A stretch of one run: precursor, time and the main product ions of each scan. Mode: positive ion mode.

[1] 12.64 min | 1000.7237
- 137.058:0.35
- 209.076:0.19
- 304.118:0.29
- 507.312:0.21
- 549.493:0.14
- 640.378:0.21
- 689.529:0.16
- 789.580:0.17
- 913.584:0.29
- 1000.724:1.00

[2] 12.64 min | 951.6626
- 57.069:0.52
- 104.041:1.00
- 607.433:0.34
- 670.418:0.61
- 686.552:0.31
- 755.473:0.36
- 799.569:0.39
- 841.559:0.42
- 895.547:0.43
- 951.664:0.53

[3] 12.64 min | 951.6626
- 86.104:0.69
- 95.087:0.46
- 133.098:0.29
- 193.121:0.35
- 221.182:0.48
- 235.093:0.37
- 235.148:0.65
- 263.087:0.99
- 285.239:1.00
- 813.570:0.29

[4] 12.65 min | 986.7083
- 505.357:0.05
- 557.394:0.06
- 648.485:0.03
- 701.544:0.06
- 758.451:0.07
- 783.473:0.11
- 870.935:0.04
- 899.606:0.04
- 940.547:0.05
- 986.707:1.00

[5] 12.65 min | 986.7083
- 78.956:0.14
- 234.086:0.09
- 309.148:0.07
- 336.131:0.07
- 478.264:0.07
- 840.663:0.07
- 841.652:0.10
- 951.647:0.05
- 954.599:0.05
- 986.709:1.00

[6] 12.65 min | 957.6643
- 305.076:0.16
- 487.342:0.21
- 550.441:0.11
- 618.423:0.06
- 794.605:0.08
- 803.581:0.49
- 813.589:0.05
- 901.628:0.04
- 927.629:0.64
- 957.657:1.00

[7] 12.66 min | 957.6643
- 367.225:0.91
- 395.166:0.60
- 412.243:0.81
- 422.208:0.98
- 588.365:0.85
- 698.555:0.66
- 755.531:0.52
- 899.650:0.94
- 910.615:0.90
- 957.653:1.00

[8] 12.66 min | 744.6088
- 492.345:0.05
- 493.416:0.14
- 504.381:0.18
- 517.390:0.09
- 523.461:0.07
- 576.540:0.03
- 604.436:0.01
- 676.260:0.05
- 729.390:0.06
- 744.615:1.00

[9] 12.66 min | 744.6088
- 184.070:0.51
- 253.114:0.31
- 352.279:0.70
- 385.274:0.42
- 521.421:0.29
- 542.334:0.22
- 686.531:0.22
- 712.593:0.12
- 713.585:0.37
- 744.606:1.00

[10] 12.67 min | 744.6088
- 223.090:0.25
- 698.551:0.08
- 744.610:1.00

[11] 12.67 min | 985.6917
- 71.085:0.17
- 354.160:0.19
- 373.195:0.16
- 689.453:0.12
- 785.047:0.17
- 787.525:0.17
- 855.586:0.14
- 923.721:0.40
- 931.664:0.13
- 985.683:1.00

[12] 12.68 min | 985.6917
- 133.084:0.68
- 138.090:0.49
- 268.231:0.80
- 335.129:1.00
- 459.301:0.49
- 713.462:0.52
- 803.550:0.55
- 874.646:0.41
- 881.641:0.42
- 985.686:0.79

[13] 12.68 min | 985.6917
- 55.017:0.29
- 109.066:0.17
- 465.251:0.16
- 468.263:0.24
- 652.454:0.23
- 754.589:0.17
- 840.652:1.00
- 883.625:0.18
- 967.686:0.19
- 985.683:0.30

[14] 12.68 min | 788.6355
- 249.014:0.46
- 496.440:0.06
- 610.586:0.22
- 627.605:0.23
- 688.524:0.23
- 690.563:0.20
- 702.485:0.16
- 702.527:0.29
- 771.499:0.36
- 788.630:1.00

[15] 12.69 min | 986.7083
- 159.113:0.11
- 396.127:0.07
- 428.228:0.13
- 705.449:0.14
- 786.551:0.07
- 917.371:0.10
- 931.780:0.07
- 941.627:0.09
- 951.638:0.08
- 986.709:1.00

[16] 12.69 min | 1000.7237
- 433.141:0.10
- 602.320:0.22
- 659.477:0.17
- 771.621:0.10
- 773.601:0.14
- 786.531:0.20
- 841.668:0.11
- 886.636:0.10
- 956.672:0.12
- 1000.726:1.00

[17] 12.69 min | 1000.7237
- 299.199:0.14
- 633.352:0.09
- 798.593:0.09
- 813.622:0.11
- 913.615:0.18
- 916.662:0.13
- 917.536:0.16
- 922.616:0.13
- 955.675:0.25
- 1000.718:1.00

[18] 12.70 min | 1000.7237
- 71.087:0.45
- 81.071:0.42
- 85.102:0.91
- 269.172:0.54
- 423.206:0.46
- 479.221:0.47
- 542.384:0.79
- 557.377:1.00
- 617.328:0.56
- 840.653:0.71

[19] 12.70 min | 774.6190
- 341.001:0.29
- 477.327:0.12
- 505.349:0.09
- 574.421:0.05
- 605.368:0.03
- 670.578:0.16
- 774.621:1.00

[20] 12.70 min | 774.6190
- 71.086:0.58
- 139.075:0.51
- 213.036:0.83
- 520.334:0.44
- 534.450:0.70
- 562.480:0.74
- 586.470:0.51
- 644.515:0.56
- 659.512:0.45
- 774.619:1.00

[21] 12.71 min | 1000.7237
- 346.168:0.57
- 817.628:0.14
- 856.605:0.71
- 869.612:0.18
- 925.649:0.26
- 949.688:0.67
- 971.669:0.19
- 996.622:0.09
- 998.432:0.16
- 1000.722:1.00

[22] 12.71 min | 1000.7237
- 343.068:0.74
- 688.504:0.42
- 806.586:0.49
- 840.649:1.00
- 855.584:0.37
- 941.690:0.38
- 966.672:0.56
- 967.682:0.81
- 970.589:0.38
- 1000.726:0.64

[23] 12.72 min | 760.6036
- 287.199:0.31
- 434.294:0.06
- 520.430:0.46
- 729.576:0.12
- 760.604:1.00

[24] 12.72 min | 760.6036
- 69.033:1.00
- 150.098:0.47
- 167.091:0.84
- 171.056:0.66
- 195.062:0.66
- 238.105:0.73
- 453.315:0.65
- 507.341:0.56
- 534.348:0.90
- 760.599:1.00

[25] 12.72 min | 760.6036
- 85.102:1.00
- 95.084:0.96
- 236.156:0.46
- 285.240:0.56
- 392.314:0.54
- 481.303:0.49
- 668.548:0.63
- 670.506:0.30
- 696.550:0.21
- 729.576:0.68

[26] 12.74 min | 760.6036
- 535.422:0.06
- 549.479:0.05
- 551.516:0.11
- 715.527:0.13
- 729.560:0.10
- 756.638:0.04
- 760.599:1.00

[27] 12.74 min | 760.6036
- 109.098:0.63
- 125.047:0.44
- 163.033:0.53
- 227.054:0.38
- 405.225:0.54
- 506.302:0.85
- 674.528:1.00
- 687.583:0.32
- 730.593:0.70
- 731.604:0.48

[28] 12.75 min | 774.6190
- 386.225:0.53
- 673.568:0.48
- 742.586:0.11
- 774.621:1.00

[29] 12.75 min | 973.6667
- 123.117:0.58
- 369.145:0.39
- 516.275:0.40
- 719.523:1.00
- 731.512:0.47
- 860.598:0.43
- 876.658:0.39
- 886.575:0.64
- 907.711:0.53
- 943.645:0.36

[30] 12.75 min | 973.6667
- 122.031:0.76
- 247.094:0.85
- 265.257:0.86
- 272.176:0.64
- 647.532:1.00
- 676.505:0.51
- 691.481:0.59
- 716.541:0.98
- 817.617:0.82
- 869.635:0.71

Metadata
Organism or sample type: Tunicata
Mass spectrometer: 6545 Q-TOF LC/MS
Preparation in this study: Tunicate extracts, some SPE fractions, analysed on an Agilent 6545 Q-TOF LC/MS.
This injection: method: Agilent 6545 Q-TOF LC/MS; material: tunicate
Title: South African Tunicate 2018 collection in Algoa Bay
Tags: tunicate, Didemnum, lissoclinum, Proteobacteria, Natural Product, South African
